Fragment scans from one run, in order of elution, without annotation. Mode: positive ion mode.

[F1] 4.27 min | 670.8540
m/z = 201.124; intensity = 1000 / m/z = 173.129; intensity = 578 / m/z = 634.328; intensity = 568 / m/z = 300.193; intensity = 533 / m/z = 270.119; intensity = 275 / m/z = 635.334; intensity = 226 / m/z = 136.076; intensity = 226 / m/z = 217.134; intensity = 184 / m/z = 337.222; intensity = 163 / m/z = 245.128; intensity = 157

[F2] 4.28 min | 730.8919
m/z = 136.075; intensity = 1000 / m/z = 339.203; intensity = 299 / m/z = 729.351; intensity = 199 / m/z = 235.143; intensity = 198 / m/z = 231.170; intensity = 188 / m/z = 483.261; intensity = 188 / m/z = 263.138; intensity = 172 / m/z = 534.278; intensity = 138 / m/z = 534.782; intensity = 134 / m/z = 513.275; intensity = 132

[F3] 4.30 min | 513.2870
m/z = 245.115; intensity = 1000 / m/z = 342.182; intensity = 458 / m/z = 455.266; intensity = 446 / m/z = 171.149; intensity = 335 / m/z = 217.134; intensity = 322 / m/z = 120.081; intensity = 298 / m/z = 427.270; intensity = 237 / m/z = 195.113; intensity = 189 / m/z = 472.293; intensity = 181 / m/z = 246.117; intensity = 169

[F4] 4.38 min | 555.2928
m/z = 245.113; intensity = 1000 / m/z = 550.315; intensity = 164 / m/z = 522.319; intensity = 160 / m/z = 259.157; intensity = 155 / m/z = 70.067; intensity = 137 / m/z = 246.117; intensity = 107 / m/z = 287.149; intensity = 102 / m/z = 217.133; intensity = 100 / m/z = 434.218; intensity = 98 / m/z = 451.246; intensity = 81

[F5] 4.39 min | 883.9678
m/z = 244.128; intensity = 1000 / m/z = 300.192; intensity = 844 / m/z = 201.123; intensity = 643 / m/z = 883.965; intensity = 239 / m/z = 245.129; intensity = 180 / m/z = 173.128; intensity = 147 / m/z = 652.836; intensity = 132 / m/z = 147.077; intensity = 123 / m/z = 734.371; intensity = 121 / m/z = 734.870; intensity = 118

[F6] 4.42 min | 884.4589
m/z = 244.129; intensity = 1000 / m/z = 300.192; intensity = 959 / m/z = 201.123; intensity = 820 / m/z = 173.128; intensity = 264 / m/z = 245.130; intensity = 254 / m/z = 652.832; intensity = 220 / m/z = 734.866; intensity = 188 / m/z = 884.458; intensity = 188 / m/z = 653.337; intensity = 187 / m/z = 217.133; intensity = 184

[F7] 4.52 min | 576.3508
m/z = 404.728; intensity = 1000 / m/z = 390.730; intensity = 486 / m/z = 405.228; intensity = 478 / m/z = 231.171; intensity = 358 / m/z = 342.203; intensity = 345 / m/z = 183.149; intensity = 291 / m/z = 447.272; intensity = 286 / m/z = 86.098; intensity = 258 / m/z = 461.269; intensity = 233 / m/z = 391.231; intensity = 228

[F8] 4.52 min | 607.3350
m/z = 230.114; intensity = 1000 / m/z = 337.223; intensity = 255 / m/z = 185.164; intensity = 189 / m/z = 136.076; intensity = 171 / m/z = 155.081; intensity = 167 / m/z = 365.217; intensity = 165 / m/z = 217.134; intensity = 150 / m/z = 213.087; intensity = 142 / m/z = 213.159; intensity = 130 / m/z = 231.116; intensity = 119

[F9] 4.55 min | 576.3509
m/z = 404.727; intensity = 1000 / m/z = 405.229; intensity = 530 / m/z = 390.730; intensity = 523 / m/z = 342.204; intensity = 434 / m/z = 231.170; intensity = 404 / m/z = 183.149; intensity = 356 / m/z = 86.098; intensity = 343 / m/z = 391.232; intensity = 261 / m/z = 410.252; intensity = 240 / m/z = 447.272; intensity = 227

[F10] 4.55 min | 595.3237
m/z = 595.325; intensity = 1000 / m/z = 586.813; intensity = 256 / m/z = 466.245; intensity = 137 / m/z = 458.234; intensity = 108 / m/z = 457.728; intensity = 96 / m/z = 537.280; intensity = 91 / m/z = 587.312; intensity = 86 / m/z = 514.276; intensity = 82 / m/z = 480.732; intensity = 81 / m/z = 522.786; intensity = 81

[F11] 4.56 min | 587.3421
m/z = 587.340; intensity = 1000 / m/z = 537.809; intensity = 358 / m/z = 538.314; intensity = 176 / m/z = 155.082; intensity = 121 / m/z = 558.016; intensity = 104 / m/z = 538.807; intensity = 96 / m/z = 344.683; intensity = 78 / m/z = 127.087; intensity = 72 / m/z = 481.267; intensity = 58 / m/z = 458.261; intensity = 54

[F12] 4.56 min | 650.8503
m/z = 230.113; intensity = 1000 / m/z = 201.123; intensity = 404 / m/z = 337.223; intensity = 278 / m/z = 300.191; intensity = 273 / m/z = 365.219; intensity = 212 / m/z = 173.128; intensity = 198 / m/z = 213.087; intensity = 120 / m/z = 155.081; intensity = 119 / m/z = 594.325; intensity = 111 / m/z = 231.116; intensity = 106

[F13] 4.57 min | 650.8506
m/z = 230.114; intensity = 1000 / m/z = 201.124; intensity = 374 / m/z = 337.224; intensity = 305 / m/z = 300.192; intensity = 241 / m/z = 173.129; intensity = 241 / m/z = 365.219; intensity = 191 / m/z = 155.082; intensity = 125 / m/z = 594.326; intensity = 122 / m/z = 231.117; intensity = 121 / m/z = 213.087; intensity = 117

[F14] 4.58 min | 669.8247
m/z = 541.275; intensity = 1000 / m/z = 625.319; intensity = 878 / m/z = 625.821; intensity = 800 / m/z = 661.310; intensity = 765 / m/z = 669.826; intensity = 751 / m/z = 661.814; intensity = 654 / m/z = 541.776; intensity = 578 / m/z = 626.322; intensity = 236 / m/z = 612.803; intensity = 223 / m/z = 662.309; intensity = 219

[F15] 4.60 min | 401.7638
m/z = 251.150; intensity = 1000 / m/z = 223.156; intensity = 479 / m/z = 166.061; intensity = 478 / m/z = 229.155; intensity = 469 / m/z = 364.236; intensity = 364 / m/z = 110.071; intensity = 324 / m/z = 376.199; intensity = 264 / m/z = 234.126; intensity = 262 / m/z = 252.154; intensity = 190 / m/z = 70.068; intensity = 142

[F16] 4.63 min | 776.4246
m/z = 245.113; intensity = 1000 / m/z = 583.323; intensity = 291 / m/z = 331.161; intensity = 172 / m/z = 246.117; intensity = 168 / m/z = 725.420; intensity = 165 / m/z = 230.113; intensity = 153 / m/z = 197.129; intensity = 149 / m/z = 296.198; intensity = 141 / m/z = 455.268; intensity = 128 / m/z = 584.330; intensity = 127

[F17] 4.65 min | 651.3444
m/z = 231.097; intensity = 1000 / m/z = 201.124; intensity = 386 / m/z = 337.223; intensity = 266 / m/z = 300.192; intensity = 218 / m/z = 173.131; intensity = 188 / m/z = 155.082; intensity = 183 / m/z = 365.219; intensity = 153 / m/z = 70.067; intensity = 105 / m/z = 183.150; intensity = 105 / m/z = 232.100; intensity = 94

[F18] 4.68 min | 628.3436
m/z = 583.325; intensity = 1000 / m/z = 227.104; intensity = 497 / m/z = 150.059; intensity = 464 / m/z = 171.149; intensity = 452 / m/z = 455.266; intensity = 413 / m/z = 584.329; intensity = 352 / m/z = 342.182; intensity = 350 / m/z = 199.108; intensity = 255 / m/z = 249.127; intensity = 249 / m/z = 199.144; intensity = 222

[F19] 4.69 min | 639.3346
m/z = 540.266; intensity = 1000 / m/z = 540.769; intensity = 571 / m/z = 541.266; intensity = 240 / m/z = 171.149; intensity = 197 / m/z = 491.740; intensity = 144 / m/z = 199.144; intensity = 100 / m/z = 492.239; intensity = 74 / m/z = 541.769; intensity = 71 / m/z = 212.104; intensity = 57 / m/z = 217.136; intensity = 56

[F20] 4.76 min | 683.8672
m/z = 120.082; intensity = 1000 / m/z = 371.191; intensity = 771 / m/z = 613.318; intensity = 575 / m/z = 406.712; intensity = 568 / m/z = 86.098; intensity = 509 / m/z = 295.166; intensity = 481 / m/z = 371.692; intensity = 351 / m/z = 182.081; intensity = 343 / m/z = 407.210; intensity = 339 / m/z = 293.166; intensity = 273

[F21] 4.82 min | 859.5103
m/z = 859.509; intensity = 1000 / m/z = 258.110; intensity = 911 / m/z = 169.135; intensity = 717 / m/z = 230.116; intensity = 587 / m/z = 730.961; intensity = 547 / m/z = 731.459; intensity = 440 / m/z = 197.129; intensity = 429 / m/z = 850.507; intensity = 413 / m/z = 441.312; intensity = 406 / m/z = 851.007; intensity = 394

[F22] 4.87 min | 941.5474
m/z = 292.133; intensity = 1000 / m/z = 941.546; intensity = 958 / m/z = 421.178; intensity = 772 / m/z = 136.078; intensity = 491 / m/z = 441.312; intensity = 275 / m/z = 181.099; intensity = 264 / m/z = 730.385; intensity = 200 / m/z = 730.962; intensity = 199 / m/z = 422.180; intensity = 196 / m/z = 197.131; intensity = 188

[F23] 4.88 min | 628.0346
m/z = 136.077; intensity = 1000 / m/z = 292.132; intensity = 932 / m/z = 181.100; intensity = 725 / m/z = 86.099; intensity = 332 / m/z = 421.176; intensity = 309 / m/z = 169.136; intensity = 292 / m/z = 231.173; intensity = 289 / m/z = 275.105; intensity = 204 / m/z = 625.043; intensity = 175 / m/z = 258.110; intensity = 151

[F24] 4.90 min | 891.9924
m/z = 725.429; intensity = 1000 / m/z = 475.229; intensity = 836 / m/z = 583.332; intensity = 810 / m/z = 227.105; intensity = 682 / m/z = 296.200; intensity = 442 / m/z = 230.116; intensity = 423 / m/z = 707.419; intensity = 423 / m/z = 326.175; intensity = 417 / m/z = 331.167; intensity = 403 / m/z = 726.432; intensity = 395

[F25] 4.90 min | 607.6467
m/z = 230.116; intensity = 1000 / m/z = 119.084; intensity = 773 / m/z = 169.137; intensity = 514 / m/z = 197.131; intensity = 463 / m/z = 195.080; intensity = 328 / m/z = 296.199; intensity = 214 / m/z = 150.060; intensity = 212 / m/z = 331.167; intensity = 210 / m/z = 548.252; intensity = 205 / m/z = 213.086; intensity = 203

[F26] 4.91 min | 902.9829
m/z = 230.117; intensity = 1000 / m/z = 331.165; intensity = 720 / m/z = 475.230; intensity = 716 / m/z = 296.200; intensity = 451 / m/z = 197.131; intensity = 375 / m/z = 227.105; intensity = 343 / m/z = 725.426; intensity = 331 / m/z = 902.987; intensity = 308 / m/z = 626.357; intensity = 292 / m/z = 395.269; intensity = 223

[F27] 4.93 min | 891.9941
m/z = 475.228; intensity = 1000 / m/z = 583.333; intensity = 802 / m/z = 725.432; intensity = 774 / m/z = 227.106; intensity = 743 / m/z = 230.117; intensity = 478 / m/z = 626.360; intensity = 426 / m/z = 296.201; intensity = 425 / m/z = 326.176; intensity = 421 / m/z = 331.165; intensity = 396 / m/z = 707.419; intensity = 373

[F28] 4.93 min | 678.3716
m/z = 227.106; intensity = 1000 / m/z = 621.360; intensity = 646 / m/z = 199.110; intensity = 289 / m/z = 326.175; intensity = 267 / m/z = 491.256; intensity = 255 / m/z = 622.360; intensity = 237 / m/z = 265.158; intensity = 208 / m/z = 550.322; intensity = 201 / m/z = 166.089; intensity = 198 / m/z = 359.711; intensity = 197

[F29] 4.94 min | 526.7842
m/z = 120.082; intensity = 1000 / m/z = 227.106; intensity = 568 / m/z = 217.137; intensity = 499 / m/z = 219.152; intensity = 484 / m/z = 245.131; intensity = 381 / m/z = 166.088; intensity = 320 / m/z = 247.149; intensity = 249 / m/z = 471.231; intensity = 221 / m/z = 199.112; intensity = 210 / m/z = 169.100; intensity = 192

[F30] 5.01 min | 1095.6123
m/z = 1095.612; intensity = 1000 / m/z = 541.290; intensity = 437 / m/z = 801.451; intensity = 396 / m/z = 688.362; intensity = 365 / m/z = 914.530; intensity = 279 / m/z = 339.211; intensity = 232 / m/z = 915.541; intensity = 208 / m/z = 410.250; intensity = 208 / m/z = 670.406; intensity = 187 / m/z = 470.249; intensity = 182

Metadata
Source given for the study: food metagenome
Acquired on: maXis
Material: yakult original flavor from H mart probiotic drink
Beverage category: complex
Method: C18 RP-UHPLC, positive mode, Bruker maXis Impact
Extract: ethanol extraction
Title: GFOP beverage
Repository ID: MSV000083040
